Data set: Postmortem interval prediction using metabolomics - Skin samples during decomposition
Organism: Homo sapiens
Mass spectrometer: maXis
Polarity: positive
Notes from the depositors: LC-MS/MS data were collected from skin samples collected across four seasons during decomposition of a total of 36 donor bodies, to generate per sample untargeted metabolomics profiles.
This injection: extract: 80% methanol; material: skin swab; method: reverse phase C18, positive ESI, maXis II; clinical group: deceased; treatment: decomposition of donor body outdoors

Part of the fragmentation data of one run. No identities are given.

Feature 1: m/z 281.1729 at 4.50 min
137.067 (94); 149.135 (93); 185.156 (145); 209.157 (91); 209.188 (107); 221.188 (89); 247.193 (115); 279.178 (147); 279.235 (147); 281.171 (999)

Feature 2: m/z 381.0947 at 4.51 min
97.101 (195); 162.996 (192); 179.095 (189); 239.087 (254); 361.221 (350); 379.139 (215); 379.168 (378); 379.209 (440); 379.289 (226); 381.091 (999)

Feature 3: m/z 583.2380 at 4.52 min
201.113 (91); 267.135 (86); 267.157 (110); 337.106 (126); 403.166 (98); 463.193 (183); 523.223 (239); 581.291 (112); 581.357 (85); 583.240 (999)

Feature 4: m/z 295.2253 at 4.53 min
95.086 (363); 163.074 (268); 177.095 (383); 233.110 (469); 277.178 (599); 277.204 (999); 278.226 (383); 293.141 (268); 293.170 (426); 293.215 (619)

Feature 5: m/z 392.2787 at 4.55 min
96.052 (186); 100.049 (171); 169.127 (183); 236.097 (168); 248.057 (173); 286.125 (203); 359.220 (233); 373.220 (306); 390.181 (201); 392.281 (999)

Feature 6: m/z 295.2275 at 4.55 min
91.053 (427); 107.044 (281); 111.091 (303); 163.078 (452); 177.157 (354); 189.090 (284); 277.215 (999); 278.218 (642); 279.190 (288); 279.227 (376)

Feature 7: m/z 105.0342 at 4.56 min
105.034 (999); 105.068 (280)

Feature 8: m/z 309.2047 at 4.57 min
165.091 (308); 165.124 (312); 171.070 (378); 171.125 (284); 274.145 (337); 275.203 (341); 291.199 (999); 292.194 (538); 307.143 (407); 307.186 (953)

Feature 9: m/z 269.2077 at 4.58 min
111.097 (240); 131.081 (202); 166.093 (222); 233.168 (261); 251.164 (335); 251.204 (999); 252.159 (231); 253.170 (213); 267.135 (264); 267.162 (347)

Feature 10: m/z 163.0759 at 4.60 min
89.060 (105); 105.033 (521); 163.073 (999)

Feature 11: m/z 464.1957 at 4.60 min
149.050 (999); 184.072 (864); 226.161 (864); 237.079 (957); 261.112 (813); 429.234 (846); 461.228 (880); 462.227 (914); 462.277 (931); 462.331 (889)

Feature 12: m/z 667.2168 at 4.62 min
323.217 (45); 337.109 (425); 338.111 (145); 351.202 (80); 353.099 (999); 353.241 (47); 354.107 (177); 355.096 (41); 365.138 (58); 665.402 (45)

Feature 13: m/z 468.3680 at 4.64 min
128.150 (93); 164.060 (77); 172.135 (173); 185.140 (73); 233.074 (106); 245.081 (118); 261.104 (253); 466.216 (93); 466.253 (112); 468.364 (999)

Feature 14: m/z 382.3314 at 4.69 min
123.036 (67); 128.141 (183); 182.151 (111); 245.079 (76); 287.144 (71); 362.230 (85); 367.257 (68); 380.176 (71); 380.219 (85); 382.331 (999)

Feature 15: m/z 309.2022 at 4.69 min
137.058 (567); 167.135 (559); 173.117 (649); 275.181 (604); 289.184 (813); 291.160 (760); 291.185 (694); 293.187 (626); 307.171 (813); 307.197 (999)

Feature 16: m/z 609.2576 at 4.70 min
169.095 (91); 277.175 (105); 293.165 (87); 309.193 (106); 337.101 (170); 337.231 (96); 353.101 (124); 549.226 (139); 607.274 (102); 609.253 (999)

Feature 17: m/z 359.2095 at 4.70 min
105.021 (225); 163.076 (999); 164.076 (163); 179.112 (145); 187.098 (154); 195.103 (214); 321.210 (129); 341.016 (133); 357.279 (136); 359.209 (179)

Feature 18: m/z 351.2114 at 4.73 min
93.061 (76); 189.170 (75); 191.149 (99); 211.123 (97); 230.131 (82); 303.169 (72); 333.190 (171); 335.211 (73); 349.200 (516); 351.210 (999)

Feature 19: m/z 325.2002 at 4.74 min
159.083 (410); 263.185 (559); 289.179 (662); 291.187 (459); 305.226 (402); 308.186 (417); 323.175 (520); 323.244 (555); 323.274 (490); 325.196 (999)

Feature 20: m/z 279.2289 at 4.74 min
95.086 (892); 109.111 (267); 160.117 (275); 185.153 (339); 206.074 (286); 217.197 (339); 263.150 (290); 277.159 (324); 277.214 (408); 279.228 (999)

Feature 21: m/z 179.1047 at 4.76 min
95.087 (163); 96.046 (112); 134.979 (179); 151.109 (173); 161.090 (192); 179.104 (999)

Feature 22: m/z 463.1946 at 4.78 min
169.072 (39); 170.070 (57); 233.082 (34); 234.056 (37); 277.203 (45); 347.114 (100); 348.112 (78); 461.204 (48); 461.269 (75); 463.192 (999)

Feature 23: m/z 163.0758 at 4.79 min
105.034 (724); 106.032 (82); 107.072 (167); 146.066 (97); 163.073 (999)

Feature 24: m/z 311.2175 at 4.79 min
231.210 (205); 249.216 (175); 275.168 (205); 277.192 (241); 293.178 (199); 293.214 (372); 295.227 (308); 309.142 (181); 309.203 (408); 311.214 (999)

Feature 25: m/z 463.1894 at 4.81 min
233.064 (57); 234.083 (99); 241.110 (56); 243.088 (146); 273.165 (53); 275.207 (53); 341.155 (50); 461.235 (65); 461.334 (49); 463.194 (999)

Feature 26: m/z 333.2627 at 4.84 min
95.085 (122); 149.017 (155); 149.059 (999); 150.064 (138); 228.183 (168); 278.225 (148); 279.221 (298); 295.240 (122); 314.248 (191); 333.261 (207)

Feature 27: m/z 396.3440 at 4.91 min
100.111 (85); 128.137 (122); 153.084 (69); 195.105 (109); 242.067 (68); 255.192 (73); 277.221 (65); 378.281 (81); 394.287 (104); 396.345 (999)

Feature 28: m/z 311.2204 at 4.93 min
123.082 (308); 149.064 (270); 175.092 (257); 199.151 (230); 275.196 (894); 277.206 (364); 293.208 (999); 294.213 (278); 295.212 (400); 309.202 (656)

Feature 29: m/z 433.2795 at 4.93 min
135.082 (49); 137.047 (490); 233.073 (29); 261.218 (39); 297.243 (40); 415.201 (55); 415.270 (232); 416.276 (101); 431.197 (31); 433.278 (999)

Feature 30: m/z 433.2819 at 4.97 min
137.047 (533); 190.116 (43); 233.080 (44); 414.265 (50); 415.269 (235); 416.268 (48); 416.300 (48); 431.215 (59); 431.267 (45); 433.280 (999)

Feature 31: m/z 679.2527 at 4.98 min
335.215 (65); 337.103 (474); 338.103 (103); 351.216 (40); 363.177 (40); 365.051 (41); 365.135 (999); 365.198 (67); 366.134 (214); 367.140 (46)

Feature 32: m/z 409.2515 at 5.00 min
123.084 (184); 137.089 (120); 163.075 (138); 189.110 (184); 277.177 (166); 319.228 (223); 321.223 (180); 407.194 (113); 407.245 (310); 409.257 (999)

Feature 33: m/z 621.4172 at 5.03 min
305.176 (39); 306.158 (29); 307.095 (192); 307.188 (29); 308.099 (51); 308.207 (29); 335.222 (92); 337.110 (133); 619.337 (32); 621.416 (999)

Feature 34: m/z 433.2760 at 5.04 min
121.099 (36); 137.046 (446); 138.040 (32); 394.208 (32); 415.226 (45); 415.270 (73); 431.204 (46); 431.250 (50); 431.327 (38); 433.279 (999)

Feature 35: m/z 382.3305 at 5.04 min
140.106 (84); 158.095 (60); 158.115 (135); 198.225 (122); 212.164 (53); 226.181 (92); 251.051 (53); 287.211 (56); 380.123 (107); 382.335 (999)

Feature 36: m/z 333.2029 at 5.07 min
105.038 (103); 149.058 (774); 150.062 (115); 173.103 (88); 217.138 (84); 291.181 (80); 295.228 (89); 315.208 (256); 331.219 (105); 333.202 (999)

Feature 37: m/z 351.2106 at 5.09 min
93.069 (210); 100.074 (210); 149.067 (223); 157.098 (178); 265.148 (191); 305.266 (210); 331.188 (319); 333.172 (221); 349.179 (999); 349.306 (301)

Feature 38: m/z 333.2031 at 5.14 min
105.034 (105); 109.106 (89); 149.062 (999); 150.057 (99); 243.089 (78); 277.211 (147); 278.213 (79); 296.226 (92); 331.173 (124); 333.201 (914)

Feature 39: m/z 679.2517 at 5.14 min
211.092 (50); 335.218 (203); 336.231 (50); 337.101 (436); 338.103 (97); 365.135 (999); 365.193 (60); 366.141 (196); 366.204 (44); 367.205 (123)

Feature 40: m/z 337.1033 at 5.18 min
335.218 (240); 337.103 (999)

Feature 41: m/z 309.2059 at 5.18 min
121.073 (230); 193.114 (250); 263.194 (214); 291.148 (323); 291.200 (999); 292.199 (361); 293.214 (266); 307.138 (318); 307.191 (266); 307.218 (230)

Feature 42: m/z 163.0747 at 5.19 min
91.861 (65); 105.016 (139); 105.035 (999)

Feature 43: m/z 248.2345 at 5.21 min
95.066 (113); 121.095 (115); 124.091 (77); 145.093 (77); 178.143 (82); 191.156 (80); 207.143 (69); 218.147 (82); 231.183 (79); 248.236 (999)

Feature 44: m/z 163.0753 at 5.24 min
104.978 (166); 104.992 (248); 105.033 (932); 109.087 (155); 163.071 (999)

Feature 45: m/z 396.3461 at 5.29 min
95.051 (57); 101.063 (97); 118.059 (139); 158.120 (188); 235.141 (67); 240.195 (155); 240.237 (54); 277.210 (60); 335.152 (99); 396.343 (999)

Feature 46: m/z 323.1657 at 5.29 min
115.050 (200); 119.084 (332); 151.068 (241); 176.088 (469); 265.250 (258); 287.124 (236); 305.221 (192); 321.112 (928); 321.198 (332); 323.166 (999)

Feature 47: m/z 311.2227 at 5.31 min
169.093 (308); 173.118 (348); 175.094 (306); 275.205 (437); 277.209 (887); 291.187 (292); 292.232 (310); 293.209 (820); 295.223 (999); 309.205 (350)

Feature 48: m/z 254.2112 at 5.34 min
91.057 (99); 98.062 (88); 109.063 (84); 125.135 (91); 161.100 (101); 183.166 (80); 235.212 (186); 237.182 (140); 239.134 (99); 254.213 (999)

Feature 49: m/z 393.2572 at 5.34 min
149.009 (80); 151.097 (81); 161.100 (101); 221.114 (105); 283.151 (151); 369.194 (89); 371.204 (93); 373.217 (103); 391.245 (209); 393.257 (999)

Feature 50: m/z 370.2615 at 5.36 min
108.086 (608); 139.108 (660); 159.083 (713); 170.116 (599); 243.166 (730); 276.214 (652); 277.217 (999); 308.223 (591); 368.205 (999); 370.258 (982)

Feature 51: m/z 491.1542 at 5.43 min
105.034 (106); 149.059 (153); 160.990 (51); 267.053 (40); 334.095 (999); 335.099 (99); 371.075 (60); 389.085 (42); 475.107 (142); 476.106 (43)

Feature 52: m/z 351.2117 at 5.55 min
122.990 (69); 123.005 (121); 221.112 (76); 225.082 (79); 233.077 (999); 243.209 (117); 333.254 (96); 349.167 (77); 349.202 (77); 351.210 (506)

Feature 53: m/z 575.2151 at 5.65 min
259.084 (97); 261.108 (725); 262.112 (89); 335.216 (94); 337.060 (263); 337.104 (999); 337.230 (100); 338.107 (211); 365.138 (282); 366.132 (115)

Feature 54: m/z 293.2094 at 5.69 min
93.074 (60); 107.085 (77); 207.130 (59); 247.192 (60); 249.057 (66); 275.200 (95); 276.198 (85); 277.216 (184); 291.188 (881); 293.207 (999)

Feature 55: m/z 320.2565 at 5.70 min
148.114 (27); 152.069 (44); 183.173 (21); 185.131 (36); 229.066 (30); 246.230 (23); 259.304 (33); 301.226 (21); 318.239 (24); 320.255 (999)

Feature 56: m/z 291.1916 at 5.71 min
93.036 (14); 147.124 (12); 165.125 (19); 173.013 (19); 189.103 (14); 202.173 (14); 243.100 (13); 273.221 (12); 275.198 (21); 291.191 (999)

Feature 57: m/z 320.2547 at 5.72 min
149.068 (60); 151.103 (58); 163.147 (85); 165.136 (47); 259.170 (66); 279.103 (45); 280.202 (57); 304.223 (50); 317.219 (53); 320.253 (999)

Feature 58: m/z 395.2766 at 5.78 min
100.074 (191); 149.042 (42); 164.071 (47); 210.187 (46); 295.158 (53); 303.230 (75); 392.299 (45); 393.215 (78); 393.251 (154); 395.278 (999)

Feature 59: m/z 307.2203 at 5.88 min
149.094 (82); 169.045 (73); 178.120 (67); 183.106 (88); 227.162 (87); 241.195 (69); 244.147 (76); 249.223 (75); 305.308 (71); 307.217 (999)

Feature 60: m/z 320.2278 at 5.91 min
199.143 (71); 207.089 (72); 215.020 (83); 217.132 (91); 224.162 (64); 301.220 (559); 302.225 (105); 303.236 (132); 318.234 (999); 320.231 (810)

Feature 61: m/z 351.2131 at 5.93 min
123.008 (242); 177.157 (151); 193.158 (146); 195.149 (269); 207.095 (140); 251.242 (193); 265.215 (142); 349.178 (179); 349.241 (832); 351.213 (999)

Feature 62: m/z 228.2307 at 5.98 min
127.117 (27); 158.155 (21); 167.104 (29); 167.124 (27); 173.114 (24); 183.169 (34); 193.045 (27); 210.141 (25); 211.124 (26); 228.230 (999)

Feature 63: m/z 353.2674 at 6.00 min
153.101 (134); 163.146 (138); 167.137 (148); 181.156 (136); 279.231 (207); 280.227 (196); 310.256 (175); 336.326 (153); 351.216 (235); 353.263 (999)

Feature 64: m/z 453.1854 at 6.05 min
95.089 (52); 115.043 (49); 163.080 (39); 181.114 (53); 331.135 (45); 331.157 (44); 436.344 (39); 451.243 (62); 451.308 (114); 453.188 (999)

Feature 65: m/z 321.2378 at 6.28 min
153.096 (42); 222.120 (52); 264.240 (54); 275.204 (41); 303.218 (52); 303.245 (51); 319.151 (49); 319.225 (624); 319.305 (45); 321.238 (999)

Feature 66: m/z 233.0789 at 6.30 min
95.089 (50); 107.085 (44); 135.123 (27); 149.130 (14); 151.150 (43); 197.011 (31); 215.025 (21); 215.090 (31); 233.078 (999)

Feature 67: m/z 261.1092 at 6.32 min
105.065 (38); 161.131 (37); 175.144 (35); 217.028 (31); 235.958 (32); 242.105 (33); 243.179 (45); 245.134 (40); 245.235 (32); 261.109 (999)

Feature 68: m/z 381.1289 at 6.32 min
130.091 (70); 173.089 (71); 189.151 (82); 261.111 (999); 262.116 (273); 264.237 (87); 279.232 (130); 363.315 (91); 379.286 (295); 381.126 (743)

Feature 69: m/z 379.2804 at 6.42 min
119.110 (9); 153.092 (9); 161.132 (8); 237.137 (8); 264.179 (11); 303.091 (9); 353.203 (12); 362.301 (14); 377.267 (45); 379.279 (999)

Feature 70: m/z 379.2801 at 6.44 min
135.114 (8); 161.125 (12); 163.094 (9); 223.164 (7); 281.205 (8); 352.242 (8); 377.191 (17); 377.262 (17); 377.733 (8); 379.280 (999)

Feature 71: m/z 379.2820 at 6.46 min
91.065 (37); 195.109 (24); 276.200 (25); 338.201 (24); 357.234 (25); 360.249 (23); 361.921 (25); 377.264 (58); 377.321 (36); 379.281 (999)

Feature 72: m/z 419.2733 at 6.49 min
163.074 (346); 187.016 (70); 221.129 (70); 239.151 (59); 293.136 (71); 327.141 (87); 331.242 (55); 365.172 (84); 417.260 (57); 419.275 (999)

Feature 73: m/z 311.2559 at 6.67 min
109.099 (903); 121.092 (335); 169.109 (548); 171.162 (264); 189.079 (304); 247.084 (304); 275.191 (319); 293.219 (999); 294.226 (664); 309.182 (715)

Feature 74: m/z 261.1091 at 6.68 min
109.104 (48); 121.099 (42); 161.135 (70); 163.140 (34); 178.149 (40); 206.200 (49); 243.208 (53); 245.200 (35); 245.231 (89); 261.107 (999)

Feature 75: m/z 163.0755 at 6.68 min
105.019 (105); 105.036 (287); 163.072 (999)

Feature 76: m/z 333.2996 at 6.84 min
90.061 (183); 91.055 (190); 127.126 (130); 149.063 (486); 151.064 (183); 151.099 (999); 163.140 (183); 240.285 (144); 259.212 (144); 331.260 (125)

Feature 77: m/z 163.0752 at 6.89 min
105.034 (241); 163.077 (999)

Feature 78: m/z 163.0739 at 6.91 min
105.032 (491); 163.076 (999)

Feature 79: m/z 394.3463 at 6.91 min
99.081 (137); 130.127 (191); 136.037 (139); 195.124 (816); 279.229 (137); 377.246 (222); 377.327 (999); 378.294 (259); 378.327 (252); 380.345 (148)

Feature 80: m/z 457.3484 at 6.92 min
98.024 (49); 185.049 (44); 230.152 (50); 244.198 (47); 279.239 (59); 437.318 (49); 441.316 (46); 455.348 (205); 455.389 (48); 457.344 (999)

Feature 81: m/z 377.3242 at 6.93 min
151.101 (214); 177.117 (344); 195.090 (354); 195.118 (999); 235.160 (217); 247.246 (237); 331.292 (240); 334.087 (234); 375.184 (204); 377.319 (681)

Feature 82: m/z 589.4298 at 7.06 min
151.100 (28); 256.262 (42); 288.247 (25); 317.158 (26); 333.298 (32); 337.105 (186); 409.341 (40); 587.376 (58); 587.451 (33); 589.428 (999)

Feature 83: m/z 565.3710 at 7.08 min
188.990 (56); 221.117 (58); 256.165 (57); 256.260 (97); 321.274 (60); 547.393 (57); 562.367 (71); 563.356 (287); 563.398 (186); 565.365 (999)

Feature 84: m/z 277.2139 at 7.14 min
125.097 (22); 152.147 (17); 195.145 (23); 201.173 (21); 232.891 (26); 233.107 (28); 233.129 (18); 237.217 (18); 243.218 (17); 277.212 (999)

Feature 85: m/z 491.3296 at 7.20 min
161.094 (166); 210.111 (252); 211.058 (290); 211.093 (725); 315.133 (246); 449.299 (215); 474.285 (187); 488.311 (183); 489.325 (263); 491.332 (999)

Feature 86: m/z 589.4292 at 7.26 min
213.121 (26); 277.219 (30); 304.266 (55); 311.136 (30); 393.346 (48); 411.357 (113); 569.406 (34); 586.431 (41); 587.473 (27); 589.424 (999)

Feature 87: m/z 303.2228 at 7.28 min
89.020 (702); 99.117 (999); 111.118 (877); 115.051 (662); 125.134 (837); 127.151 (567); 145.069 (513); 173.127 (729); 191.083 (648); 247.159 (554)

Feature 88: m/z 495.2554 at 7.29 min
236.121 (36); 365.177 (43); 439.193 (125); 441.202 (83); 479.389 (68); 492.330 (39); 493.272 (44); 493.312 (120); 493.347 (66); 495.254 (999)

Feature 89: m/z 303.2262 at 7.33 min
108.078 (161); 145.088 (103); 146.090 (158); 162.116 (106); 191.100 (110); 202.150 (124); 259.234 (92); 287.228 (122); 301.294 (83); 303.225 (999)

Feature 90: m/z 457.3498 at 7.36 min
157.078 (735); 177.167 (955); 183.104 (823); 190.121 (845); 251.143 (746); 264.231 (757); 291.223 (746); 313.256 (999); 315.219 (823); 455.328 (834)

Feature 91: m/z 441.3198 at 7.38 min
95.081 (129); 97.068 (127); 184.135 (160); 195.182 (155); 254.185 (122); 263.236 (180); 403.287 (129); 422.349 (241); 439.333 (149); 441.324 (999)

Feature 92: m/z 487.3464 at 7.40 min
169.141 (558); 193.079 (475); 208.099 (606); 213.109 (537); 263.231 (482); 285.252 (461); 316.208 (475); 468.343 (785); 468.372 (751); 485.332 (999)

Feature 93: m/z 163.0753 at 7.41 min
105.037 (493); 163.074 (999)

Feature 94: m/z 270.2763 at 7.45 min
95.087 (56); 125.082 (53); 139.113 (59); 167.141 (60); 195.178 (62); 199.172 (88); 233.234 (265); 251.234 (219); 252.237 (55); 270.275 (999)

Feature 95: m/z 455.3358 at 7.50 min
143.070 (159); 172.134 (95); 173.084 (89); 381.234 (98); 413.184 (86); 414.195 (114); 436.355 (87); 453.325 (181); 453.356 (140); 455.336 (999)

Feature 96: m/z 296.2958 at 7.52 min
91.057 (199); 95.084 (300); 99.087 (272); 171.109 (318); 252.169 (290); 262.152 (220); 275.247 (203); 277.213 (318); 279.227 (332); 296.294 (999)

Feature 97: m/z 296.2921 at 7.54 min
95.078 (197); 142.103 (219); 195.169 (182); 233.221 (239); 251.240 (237); 252.238 (237); 277.219 (531); 278.214 (197); 279.242 (299); 296.296 (999)

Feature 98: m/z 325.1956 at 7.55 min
97.105 (54); 99.121 (48); 107.068 (44); 161.097 (41); 170.161 (50); 183.135 (58); 279.233 (233); 307.278 (45); 323.159 (41); 325.198 (999)

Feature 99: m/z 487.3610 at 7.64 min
111.081 (155); 213.112 (777); 229.102 (222); 231.113 (295); 313.273 (639); 467.331 (194); 469.353 (999); 470.348 (291); 485.336 (177); 487.363 (380)

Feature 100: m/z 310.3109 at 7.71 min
83.076 (71); 109.067 (80); 128.106 (106); 156.099 (73); 163.127 (73); 177.091 (73); 217.184 (77); 233.173 (73); 293.197 (71); 310.306 (999)

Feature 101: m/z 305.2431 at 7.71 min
131.093 (134); 161.101 (155); 211.127 (111); 245.132 (67); 269.147 (175); 288.208 (108); 303.307 (98); 305.241 (999)

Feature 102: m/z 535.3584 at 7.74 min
163.077 (59); 221.079 (46); 252.140 (61); 255.178 (53); 258.193 (43); 329.274 (41); 517.396 (43); 519.370 (58); 533.344 (334); 535.359 (999)

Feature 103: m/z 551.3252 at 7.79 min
121.096 (74); 265.248 (76); 267.117 (56); 365.230 (69); 449.240 (58); 548.409 (65); 549.316 (137); 549.372 (496); 549.451 (139); 551.318 (999)

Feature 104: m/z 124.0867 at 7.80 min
81.069 (133); 106.060 (153); 124.089 (999)

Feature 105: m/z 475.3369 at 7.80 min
193.082 (115); 195.100 (704); 217.144 (472); 239.235 (155); 313.270 (586); 314.252 (102); 455.371 (999); 456.363 (196); 473.327 (120); 475.333 (633)

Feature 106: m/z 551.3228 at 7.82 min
180.144 (26); 293.201 (26); 449.242 (54); 450.259 (37); 477.238 (46); 495.249 (34); 536.448 (26); 548.372 (51); 549.380 (271); 551.318 (999)

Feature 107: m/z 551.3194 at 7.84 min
121.100 (43); 173.132 (40); 211.085 (59); 273.159 (44); 296.183 (63); 321.167 (47); 477.251 (54); 548.368 (130); 549.374 (956); 551.317 (999)

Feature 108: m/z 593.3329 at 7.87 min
101.062 (75); 277.214 (75); 463.177 (52); 481.207 (57); 537.265 (152); 557.457 (50); 591.328 (61); 591.388 (115); 591.473 (49); 593.329 (999)

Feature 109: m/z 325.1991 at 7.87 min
114.097 (100); 129.079 (119); 135.116 (90); 149.062 (110); 156.133 (129); 184.162 (78); 199.154 (76); 265.256 (183); 289.263 (90); 325.195 (999)

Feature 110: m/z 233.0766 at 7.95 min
233.032 (140); 233.076 (999); 233.122 (75); 233.218 (112)

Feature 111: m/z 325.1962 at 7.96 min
109.102 (81); 143.107 (77); 163.153 (66); 248.110 (54); 265.241 (74); 323.191 (96); 323.226 (98); 323.266 (130); 323.301 (338); 325.196 (999)

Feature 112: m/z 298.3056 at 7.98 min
95.071 (105); 115.077 (123); 167.134 (99); 179.137 (89); 195.138 (95); 261.209 (90); 279.224 (335); 279.260 (92); 280.295 (85); 298.302 (999)

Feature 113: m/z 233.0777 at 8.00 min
232.121 (73); 233.080 (999); 233.162 (18)

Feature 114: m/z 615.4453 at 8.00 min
227.133 (624); 231.116 (731); 245.142 (874); 313.273 (548); 341.199 (999); 359.203 (536); 455.339 (478); 469.351 (451); 597.417 (591); 613.473 (558)

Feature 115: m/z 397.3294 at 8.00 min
132.104 (177); 267.230 (96); 270.229 (61); 283.243 (83); 286.261 (57); 321.210 (70); 322.311 (100); 377.355 (66); 395.344 (120); 397.325 (999)

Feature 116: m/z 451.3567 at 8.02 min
95.085 (495); 109.100 (448); 159.123 (372); 169.097 (382); 189.164 (999); 261.184 (500); 279.223 (410); 449.313 (702); 449.340 (518); 449.375 (424)

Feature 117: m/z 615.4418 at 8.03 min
199.097 (583); 213.115 (656); 279.228 (999); 313.285 (948); 318.191 (613); 359.202 (977); 425.337 (985); 483.345 (766); 613.385 (882); 613.448 (985)

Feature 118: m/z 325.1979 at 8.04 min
96.088 (55); 135.113 (47); 161.092 (62); 195.177 (52); 241.145 (72); 269.121 (52); 269.143 (61); 279.230 (48); 323.275 (80); 325.199 (999)
